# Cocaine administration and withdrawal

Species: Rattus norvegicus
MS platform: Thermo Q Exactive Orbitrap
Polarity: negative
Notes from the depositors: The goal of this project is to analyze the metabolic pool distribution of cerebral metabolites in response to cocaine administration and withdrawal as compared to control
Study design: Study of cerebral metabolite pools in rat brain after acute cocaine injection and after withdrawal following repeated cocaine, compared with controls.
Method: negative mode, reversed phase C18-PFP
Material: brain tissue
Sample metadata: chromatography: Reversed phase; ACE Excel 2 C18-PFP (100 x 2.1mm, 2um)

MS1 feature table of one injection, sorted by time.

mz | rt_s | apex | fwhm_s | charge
309.3 | 299 | 1.6e4 | 4 | -
382.2 | 299 | 9.2e3 | 2 | -
380.1 | 299 | 9.1e3 | 2 | -
248.2 | 299 | 2.2e4 | 3 | -
519.4 | 299 | 2.1e4 | 4 | 1
536.4 | 299 | 2.0e4 | 2 | 1
400.4 | 299 | 2.0e4 | 2 | -
325.3 | 299 | 1.7e4 | 3 | 1
277.2 | 299 | 1.1e4 | 2 | -
344.2 | 299 | 1.0e4 | 4 | -
432.3 | 299 | 5.9e3 | 3 | -
372.4 | 299 | 5.9e3 | 4 | -
583.4 | 299 | 5.9e3 | 3 | -
579.6 | 299 | 5.8e3 | 4 | -
597.8 | 299 | 5.7e3 | 2 | -
195.1 | 300 | 2.7e4 | 2 | -
625.2 | 300 | 9.0e3 | 2 | -
487.3 | 300 | 6.4e3 | 6 | -
464.4 | 300 | 2.7e4 | 2 | 1
343.4 | 300 | 2.2e4 | 2 | -
486.3 | 300 | 9.5e3 | 3 | -
619.1 | 301 | 1.1e4 | 2 | 1
355.3 | 301 | 1.1e4 | 4 | -
708.2 | 301 | 6.9e3 | 2 | -
524.3 | 301 | 6.9e3 | 3 | -
965.3 | 301 | 6.8e3 | 4 | 1
571.2 | 301 | 6.6e3 | 5 | -
700.5 | 301 | 6.3e3 | 4 | -
473.3 | 301 | 6.2e3 | 9 | -
702.8 | 301 | 6.2e3 | 5 | -
557.3 | 301 | 6.0e3 | 4 | -
257.2 | 301 | 3.5e4 | 2 | -
292.1 | 301 | 3.3e4 | 2 | -
816.4 | 301 | 3.0e4 | 3 | -
539.0 | 301 | 3.0e4 | 2 | 1
943.4 | 301 | 2.5e4 | 2 | 1
429.3 | 301 | 2.1e4 | 2 | 1
453.1 | 301 | 2.1e4 | 2 | 1
239.2 | 301 | 2.0e4 | 3 | -
574.9 | 301 | 1.6e4 | 1 | -
859.6 | 301 | 1.5e4 | 2 | -
921.1 | 301 | 1.3e4 | 2 | -
556.7 | 301 | 1.2e4 | 2 | -
598.1 | 301 | 1.0e4 | 2 | -
505.2 | 301 | 1.0e4 | 2 | -
378.2 | 301 | 8.9e3 | 5 | -
553.3 | 301 | 7.5e3 | 4 | -
445.3 | 301 | 7.1e3 | 4 | -
840.8 | 301 | 7.0e3 | 4 | -
338.2 | 301 | 5.9e3 | 3 | -
447.4 | 302 | 2.2e4 | 2 | -
215.2 | 302 | 1.8e4 | 2 | -
313.3 | 302 | 1.8e4 | 5 | 1
513.1 | 302 | 1.5e4 | 3 | -
211.1 | 302 | 1.3e4 | 3 | -
217.2 | 302 | 1.1e4 | 2 | -
531.2 | 302 | 9.3e3 | 4 | -
532.4 | 302 | 7.8e3 | 2 | -
607.1 | 302 | 6.3e3 | 2 | -
925.6 | 302 | 6.0e3 | 2 | -
449.3 | 302 | 2.3e4 | 2 | 1
194.9 | 302 | 2.1e4 | 2 | -
341.3 | 302 | 1.7e4 | 2 | -
268.2 | 302 | 1.0e4 | 7 | -
440.4 | 302 | 8.5e3 | 3 | -
342.3 | 302 | 8.5e3 | 4 | -
379.2 | 302 | 8.3e3 | 4 | -
994.4 | 302 | 6.2e3 | 3 | -
227.2 | 302 | 3.2e4 | 2 | 1
285.1 | 302 | 3.1e4 | 2 | 1
235.2 | 302 | 2.1e4 | 4 | -
236.2 | 302 | 6.0e3 | 3 | -
607.5 | 303 | 3.1e4 | 3 | -
299.2 | 303 | 1.4e4 | 3 | -
393.1 | 303 | 1.2e4 | 3 | -
417.2 | 303 | 1.2e4 | 2 | -
533.3 | 303 | 1.1e4 | 4 | -
540.0 | 303 | 1.0e4 | 5 | -
348.8 | 303 | 9.3e3 | 3 | -
392.5 | 303 | 8.1e3 | 6 | -
476.9 | 303 | 8.1e3 | 4 | -
561.2 | 303 | 7.5e3 | 3 | -
509.4 | 303 | 6.6e3 | 7 | -
460.2 | 303 | 6.5e3 | 3 | -
554.4 | 303 | 5.7e3 | 4 | -
846.9 | 303 | 6.0e3 | 3 | -
909.1 | 303 | 5.9e3 | 3 | -
353.1 | 304 | 2.1e4 | 3 | -
230.2 | 304 | 1.4e4 | 2 | 1
284.4 | 304 | 1.3e4 | 4 | -
266.5 | 304 | 1.1e4 | 4 | -
934.4 | 304 | 9.4e3 | 2 | -
419.2 | 304 | 8.8e3 | 6 | -
937.7 | 304 | 8.4e3 | 2 | -
441.7 | 304 | 7.5e3 | 4 | -
853.3 | 304 | 7.3e3 | 4 | -
336.3 | 304 | 7.0e3 | 5 | -
999.5 | 304 | 6.5e3 | 9 | -
653.8 | 304 | 6.5e3 | 3 | -
560.4 | 304 | 6.4e3 | 4 | -
